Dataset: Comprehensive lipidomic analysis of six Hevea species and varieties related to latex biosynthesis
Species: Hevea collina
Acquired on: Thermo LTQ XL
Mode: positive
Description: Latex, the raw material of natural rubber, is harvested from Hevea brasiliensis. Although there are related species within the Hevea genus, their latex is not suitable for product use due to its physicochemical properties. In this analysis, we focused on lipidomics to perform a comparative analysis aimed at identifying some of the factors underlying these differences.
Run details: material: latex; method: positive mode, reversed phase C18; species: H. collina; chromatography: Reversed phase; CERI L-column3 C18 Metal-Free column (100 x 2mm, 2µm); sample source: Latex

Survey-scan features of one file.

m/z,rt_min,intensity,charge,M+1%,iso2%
1163.7,0.19,2.1e3,-,-,-
209.1,0.24,1.7e3,-,-,-
281.1,0.26,2.9e3,-,-,-
203.2,0.26,1.6e3,-,-,-
223.1,0.30,2.1e3,-,-,-
429.1,0.32,3.3e3,-,-,-
205.2,0.35,1.4e3,-,-,-
341.1,0.39,3.5e3,-,-,-
429.1,0.47,4.4e3,-,-,-
221.1,0.53,5.1e3,-,-,-
209.2,0.59,1.4e3,-,-,-
355.1,0.61,8.0e3,-,-,-
281.1,0.62,3.6e3,-,-,-
416.0,0.69,2.4e3,-,-,-
1146.6,0.70,2.5e3,-,-,-
299.1,0.72,5.7e3,-,-,-
429.1,0.72,5.3e3,-,-,-
341.1,0.75,3.4e3,-,-,-
209.0,0.76,1.8e3,-,-,-
221.1,0.81,4.3e3,-,-,-
341.1,0.83,3.1e3,-,-,-
341.1,0.89,2.9e3,-,-,-
299.1,0.94,5.1e3,-,-,-
359.0,0.95,4.1e3,-,-,-
223.0,0.98,2.2e3,-,-,-
341.1,1.02,3.1e3,-,-,-
1129.9,1.05,5.0e3,-,-,-
415.0,1.06,5.6e3,-,-,-
600.4,1.13,8.7e3,-,-,-
486.4,1.16,3.4e3,-,-,-
439.1,1.17,8.9e3,-,-,-
499.4,1.17,5.3e3,-,-,-
503.1,1.17,3.6e3,-,-,-
381.1,1.19,8.5e3,-,-,-
455.1,1.20,4.8e3,-,-,-
429.1,1.20,3.2e3,-,-,-
293.1,1.22,5.9e3,-,-,-
277.1,1.22,3.9e3,-,-,-
385.3,1.26,3.4e3,-,-,-
743.4,1.31,8.7e3,-,-,-
298.2,1.38,5.0e3,-,-,-
242.2,1.38,1.7e3,-,-,-
896.6,1.47,2.5e3,-,-,-
202.1,1.50,3.1e3,-,-,-
467.3,1.51,5.3e3,-,-,-
341.1,1.51,3.9e3,-,-,-
503.3,1.52,5.3e3,-,-,-
768.5,1.55,4.3e3,-,-,-
503.3,1.59,2.7e3,-,-,-
223.1,1.63,2.6e3,-,-,-
341.1,1.67,2.7e3,-,-,-
517.4,1.72,1.8e3,-,-,-
341.1,1.74,3.0e3,-,-,-
786.5,1.75,3.1e3,-,-,-
1106.7,1.76,3.2e3,-,-,-
299.1,1.77,4.6e3,-,-,-
598.4,1.82,2.7e3,-,-,-
698.4,1.84,2.2e3,-,-,-
503.1,1.90,2.8e3,-,-,-
219.2,1.90,1.8e3,-,-,-
221.1,1.97,4.8e3,-,-,-
341.1,1.97,4.1e3,-,-,-
225.0,1.98,2.3e3,-,-,-
429.1,2.04,5.7e3,-,-,-
1146.6,2.06,2.6e3,-,-,-
415.0,2.07,5.7e3,-,-,-
341.1,2.07,3.6e3,-,-,-
503.1,2.10,3.5e3,-,-,-
850.5,2.12,8.8e3,-,-,-
1129.9,2.18,4.9e3,-,-,-
355.1,2.20,8.4e3,-,-,-
281.1,2.27,2.8e3,-,-,-
341.1,2.29,3.8e3,-,-,-
1163.6,2.32,2.2e3,-,-,-
1163.6,2.39,1.7e3,-,-,-
299.1,2.40,5.4e3,-,-,-
503.1,2.43,7.8e3,-,-,-
281.1,2.46,2.4e3,-,-,-
341.1,2.49,4.1e3,-,-,-
1146.6,2.50,2.7e3,-,-,-
359.0,2.52,4.2e3,-,-,-
485.3,2.52,2.3e3,-,-,-
355.1,2.57,8.2e3,-,-,-
617.4,2.57,7.4e3,-,-,-
219.2,2.58,2.1e3,-,-,-
221.1,2.66,4.8e3,-,-,-
341.1,2.69,4.0e3,-,-,-
263.1,2.84,6.3e3,-,-,-
207.1,2.84,5.3e3,-,-,-
460.3,2.88,8.4e3,-,-,-
223.1,2.91,2.2e3,-,-,-
503.1,2.98,2.2e3,-,-,-
223.1,3.07,2.2e3,-,-,-
341.1,3.13,3.4e3,-,-,-
416.2,3.16,5.7e3,-,-,-
356.1,3.17,1.8e3,-,-,-
221.1,3.19,4.2e3,-,-,-
453.1,3.19,1.9e3,-,-,-
341.1,3.39,2.4e3,-,-,-
281.1,3.47,7.9e3,-,-,-
416.2,3.47,4.7e3,-,-,-
299.1,3.58,5.4e3,-,-,-
438.2,3.58,4.6e3,-,-,-
453.2,3.61,2.1e3,-,-,-
415.2,3.69,8.3e3,-,-,-
503.1,3.73,3.5e3,-,-,-
341.1,3.74,2.9e3,-,-,-
221.1,3.82,4.2e3,-,-,-
341.1,3.84,4.0e3,-,-,-
415.2,3.85,7.5e3,1,28,-
415.2,3.90,8.2e3,1,26,-
453.2,3.95,1.8e3,-,-,-
281.1,3.97,5.2e3,-,-,-
415.2,3.98,6.4e3,-,-,-
359.0,4.00,5.1e3,-,-,-
341.1,4.00,4.3e3,-,-,-
221.1,4.05,4.1e3,-,-,-
429.1,4.06,3.7e3,-,-,-
503.1,4.10,2.4e3,-,-,-
1146.6,4.11,3.1e3,-,-,-
1106.7,4.17,3.7e3,-,-,-
1181.1,4.17,2.4e3,-,-,-
223.1,4.23,2.3e3,-,-,-
341.1,4.26,4.4e3,-,-,-
437.2,4.28,2.2e3,-,-,-
503.1,4.39,3.7e3,-,-,-
281.0,4.45,4.4e3,-,-,-
219.2,4.48,2.2e3,-,-,-
203.2,4.48,1.9e3,-,-,-
415.0,4.49,7.3e3,-,-,-
357.1,4.50,2.0e3,-,-,-
341.1,4.53,3.8e3,-,-,-
503.1,4.55,3.3e3,-,-,-
341.1,4.63,3.4e3,-,-,-
223.1,4.63,2.4e3,-,-,-
1163.7,4.64,2.4e3,-,-,-
221.1,4.66,4.0e3,-,-,-
341.1,4.67,3.9e3,-,-,-
299.1,4.69,6.1e3,-,-,-
281.1,4.69,3.1e3,-,-,-
1129.9,4.73,5.7e3,-,-,-
281.0,4.77,4.8e3,-,-,-
341.1,4.82,4.3e3,-,-,-
221.1,4.83,3.9e3,-,-,-
209.1,4.91,1.9e3,-,-,-
359.0,4.92,3.9e3,-,-,-
429.1,4.97,4.6e3,-,-,-
355.1,5.04,8.8e3,-,-,-
221.1,5.06,4.3e3,-,-,-
223.1,5.07,2.3e3,-,-,-
416.0,5.16,2.0e3,-,-,-
1106.7,5.20,3.7e3,-,-,-
503.1,5.27,4.1e3,-,-,-
225.0,5.30,2.9e3,-,-,-
281.1,5.32,4.9e3,-,-,-
299.1,5.34,5.7e3,-,-,-
219.2,5.37,2.2e3,-,-,-
1146.6,5.42,2.4e3,-,-,-
341.1,5.49,4.2e3,-,-,-
299.1,5.59,5.5e3,-,-,-
503.1,5.60,4.2e3,-,-,-
359.0,5.67,4.1e3,-,-,-
219.2,5.67,2.4e3,-,-,-
382.0,5.67,2.3e3,-,-,-
221.1,5.68,4.1e3,-,-,-
223.1,5.71,3.0e3,-,-,-
503.1,5.80,4.1e3,-,-,-
225.0,5.82,2.2e3,-,-,-
1129.9,5.84,5.4e3,-,-,-
341.1,5.85,3.3e3,-,-,-
281.1,5.88,4.3e3,-,-,-
1106.6,5.94,3.8e3,-,-,-
341.1,5.96,3.1e3,-,-,-
223.0,5.97,2.9e3,-,-,-
219.2,6.03,3.4e3,-,-,-
341.1,6.09,4.7e3,-,-,-
341.1,6.18,4.5e3,-,-,-
429.1,6.18,4.1e3,-,-,-
503.1,6.20,4.9e3,-,-,-
1146.6,6.24,2.4e3,-,-,-
299.1,6.36,4.9e3,-,-,-
1129.9,6.37,5.7e3,-,-,-
1314.6,6.39,2.1e3,-,-,-
221.1,6.52,4.1e3,-,-,-
429.1,6.56,4.4e3,-,-,-
359.0,6.56,4.1e3,-,-,-
341.1,6.61,3.4e3,-,-,-
503.1,6.63,5.6e3,-,-,-
203.1,6.65,1.5e3,-,-,-
299.1,6.67,5.1e3,-,-,-
281.0,6.70,4.1e3,-,-,-
223.1,6.74,3.0e3,-,-,-
1129.9,6.75,5.3e3,-,-,-
252.4,6.76,1.3e3,-,-,-
519.1,6.77,2.3e3,-,-,-
503.1,6.80,6.0e3,1,40,-
341.1,6.80,4.5e3,-,-,-
1146.6,6.81,2.7e3,-,-,-
281.1,6.81,1.9e3,-,-,-
221.1,6.82,4.2e3,-,-,-
519.2,6.82,2.1e3,-,-,-
355.1,6.84,7.8e3,-,-,-
503.1,6.89,5.4e3,-,-,-
355.1,6.91,8.4e3,-,-,-
583.2,6.97,3.2e3,-,-,-
219.2,7.01,1.7e3,-,-,-
503.1,7.04,7.2e3,-,-,-
281.0,7.04,4.3e3,-,-,-
416.0,7.04,2.2e3,-,-,-
341.1,7.10,4.1e3,-,-,-
595.2,7.11,1.9e3,-,-,-
519.1,7.12,2.3e3,-,-,-
219.2,7.13,1.9e3,-,-,-
415.0,7.17,6.0e3,-,-,-
504.2,7.19,2.8e3,-,-,-
341.1,7.22,4.1e3,-,-,-
595.2,7.22,2.6e3,-,-,-
503.1,7.29,6.8e3,-,-,-
429.1,7.31,5.1e3,-,-,-
203.2,7.33,2.0e3,-,-,-
221.1,7.38,4.5e3,-,-,-
341.1,7.39,3.7e3,-,-,-
503.1,7.41,6.5e3,-,-,-
415.1,7.43,3.3e3,-,-,-
504.1,7.45,2.0e3,-,-,-
355.1,7.46,7.5e3,-,-,-
341.1,7.51,4.6e3,-,-,-
356.1,7.55,1.9e3,-,-,-
1308.3,7.57,1.8e3,-,-,-
595.2,7.60,3.6e3,-,-,-
219.2,7.60,2.4e3,-,-,-
519.1,7.63,3.9e3,-,-,-
1129.9,7.65,5.7e3,-,-,-
503.1,7.66,7.1e3,-,-,-
583.2,7.68,3.8e3,-,-,-
221.1,7.68,3.5e3,-,-,-
341.1,7.70,3.8e3,-,-,-
281.1,7.76,4.0e3,-,-,-
1146.6,7.76,2.7e3,-,-,-
504.2,7.77,2.6e3,-,-,-
223.1,7.79,3.3e3,-,-,-
341.1,7.80,4.0e3,-,-,-
415.1,7.81,4.4e3,-,-,-
221.1,7.82,4.3e3,-,-,-
359.0,7.84,4.2e3,-,-,-
219.2,7.86,2.4e3,-,-,-
341.1,7.87,4.1e3,-,-,-
791.4,7.94,2.5e3,-,-,-
203.5,8.00,1.5e3,-,-,-
595.2,8.01,5.3e3,-,-,-
355.1,8.02,6.6e3,-,-,-
487.3,8.02,3.3e3,-,-,-
503.1,8.04,8.0e3,1,35,-
341.1,8.05,3.6e3,-,-,-
429.1,8.07,5.5e3,-,-,-
1129.9,8.11,5.5e3,-,-,-
790.4,8.11,3.9e3,-,-,-
596.2,8.11,3.0e3,-,-,-
341.1,8.15,4.5e3,-,-,-
203.8,8.16,1.3e3,-,-,-
221.1,8.17,4.0e3,-,-,-
203.2,8.19,2.3e3,-,-,-
1132.1,8.19,1.7e3,-,-,-
519.2,8.20,2.3e3,-,-,-
281.1,8.22,2.4e3,-,-,-
532.4,8.23,4.1e3,-,-,-
487.3,8.23,3.6e3,-,-,-
503.1,8.24,6.1e3,-,-,-
223.1,8.24,3.2e3,-,-,-
401.1,8.25,1.9e3,-,-,-
355.1,8.29,7.5e3,-,-,-
219.2,8.30,1.7e3,-,-,-
791.4,8.31,2.6e3,-,-,-
430.1,8.32,1.9e3,-,-,-
519.2,8.33,2.6e3,-,-,-
341.1,8.34,4.9e3,-,-,-
1129.9,8.37,5.1e3,-,-,-
429.1,8.39,4.8e3,-,-,-
209.1,8.39,2.2e3,-,-,-
341.1,8.40,3.9e3,-,-,-
1146.6,8.43,2.5e3,-,-,-
415.1,8.44,2.6e3,-,-,-
427.1,8.46,2.0e3,-,-,-
322.0,8.48,1.8e3,-,-,-
219.2,8.50,3.1e3,-,-,-
221.1,8.53,4.5e3,-,-,-
299.1,8.57,6.4e3,-,-,-
341.1,8.57,3.7e3,-,-,-
767.3,8.57,2.0e3,-,-,-
595.2,8.58,8.1e3,1,47,-
1129.9,8.58,5.7e3,-,-,-
359.0,8.60,4.2e3,-,-,-
355.1,8.62,8.1e3,-,-,-
341.1,8.67,4.4e3,-,-,-
241.0,8.73,1.3e3,-,-,-
431.2,8.76,2.2e3,-,-,-
1010.5,8.76,2.0e3,-,-,-
331.2,8.77,2.1e3,-,-,-
503.1,8.79,7.4e3,-,-,-
281.2,8.80,4.5e3,-,-,-
356.1,8.80,2.6e3,-,-,-
219.2,8.80,2.3e3,-,-,-
225.0,8.82,2.0e3,-,-,-
1163.6,8.86,2.2e3,-,-,-
341.1,8.87,5.0e3,-,-,-
223.1,8.89,3.5e3,-,-,-
1181.1,8.92,2.0e3,-,-,-
791.4,8.96,3.5e3,-,-,-
621.2,8.97,2.7e3,-,-,-
225.0,9.00,2.3e3,-,-,-
790.4,9.08,8.1e3,-,-,-
299.1,9.13,5.5e3,-,-,-
557.3,9.13,3.6e3,-,-,-
649.3,9.16,7.0e3,-,-,-
492.3,9.16,6.3e3,-,-,-
762.3,9.16,5.6e3,-,-,-
717.3,9.16,5.4e3,-,-,-
671.3,9.16,5.1e3,-,-,-
573.4,9.16,2.7e3,-,-,-
258.1,9.23,5.6e3,-,-,-
346.3,9.23,4.1e3,-,-,-
519.2,9.23,2.8e3,-,-,-
488.3,9.23,2.2e3,-,-,-
550.4,9.25,3.0e3,-,-,-
595.2,9.32,6.5e3,-,-,-
1146.6,9.32,3.1e3,-,-,-
745.3,9.39,5.1e3,1,50,-
1031.5,9.39,4.9e3,-,-,-
341.1,9.39,4.7e3,-,-,-
621.2,9.40,4.2e3,-,-,-
225.0,9.40,2.1e3,-,-,-
519.2,9.42,2.4e3,-,-,-
547.3,9.42,1.9e3,-,-,-
767.3,9.43,3.0e3,-,-,-
219.2,9.43,2.2e3,-,-,-
597.3,9.43,2.2e3,-,-,-
359.0,9.44,4.6e3,-,-,-
533.4,9.44,3.5e3,-,-,-
791.4,9.46,5.2e3,-,-,-
488.3,9.46,3.5e3,-,-,-
504.2,9.46,2.2e3,-,-,-
1032.5,9.49,2.6e3,-,-,-
431.2,9.50,3.6e3,-,-,-
596.2,9.51,3.0e3,-,-,-
355.1,9.54,8.3e3,-,-,-
531.4,9.54,2.9e3,-,-,-
281.1,9.55,3.4e3,-,-,-
497.2,9.60,4.0e3,-,-,-
487.3,9.70,8.3e3,-,-,-
639.2,9.76,4.9e3,-,-,-
265.3,9.78,7.4e3,-,-,-
339.3,9.78,2.9e3,-,-,-
209.1,9.78,2.4e3,-,-,-
249.1,9.78,1.8e3,-,-,-
503.1,9.87,6.5e3,-,-,-
283.3,9.87,4.7e3,-,-,-
300.3,9.87,2.8e3,-,-,-
1129.9,9.94,5.7e3,-,-,-
415.1,9.94,4.5e3,-,-,-
639.2,10.01,4.3e3,-,-,-
281.1,10.01,2.5e3,-,-,-
311.3,10.04,3.9e3,-,-,-
1038.5,10.05,8.8e3,1,72,-
993.4,10.05,5.0e3,-,-,-
203.1,10.05,2.4e3,-,-,-
595.2,10.07,6.3e3,-,-,-
1012.5,10.07,6.0e3,-,-,-
1015.4,10.07,3.7e3,-,-,-
341.1,10.08,6.7e3,-,-,-
331.2,10.08,3.8e3,-,-,-
594.6,10.08,3.0e3,-,-,-
401.1,10.09,3.0e3,-,-,-
994.4,10.12,3.6e3,-,-,-
1296.6,10.15,4.2e3,1,80,-
532.4,10.18,7.3e3,-,-,-
281.1,10.26,3.1e3,-,-,-
415.1,10.43,3.2e3,-,-,-
579.2,10.43,2.3e3,-,-,-
1163.6,10.43,1.7e3,-,-,-
639.2,10.49,4.3e3,-,-,-
504.2,10.50,2.4e3,-,-,-
427.1,10.50,1.9e3,-,-,-
223.1,10.52,6.1e3,-,-,-
519.2,10.52,2.8e3,-,-,-
209.1,10.52,2.5e3,-,-,-
431.2,10.53,2.6e3,-,-,-
1012.5,10.57,2.9e3,-,-,-
339.3,10.58,7.4e3,-,-,-
203.1,10.58,2.3e3,-,-,-
596.2,10.63,3.7e3,-,-,-
356.1,10.63,2.8e3,-,-,-
299.1,10.70,6.4e3,-,-,-
1286.6,10.77,5.0e3,-,-,-
519.2,10.77,2.9e3,-,-,-
225.0,10.80,3.2e3,-,-,-
1263.5,10.80,2.6e3,-,-,-
341.1,10.81,4.6e3,-,-,-
1287.6,10.81,4.3e3,-,-,-
762.3,10.81,2.9e3,-,-,-
579.2,10.87,2.4e3,-,-,-
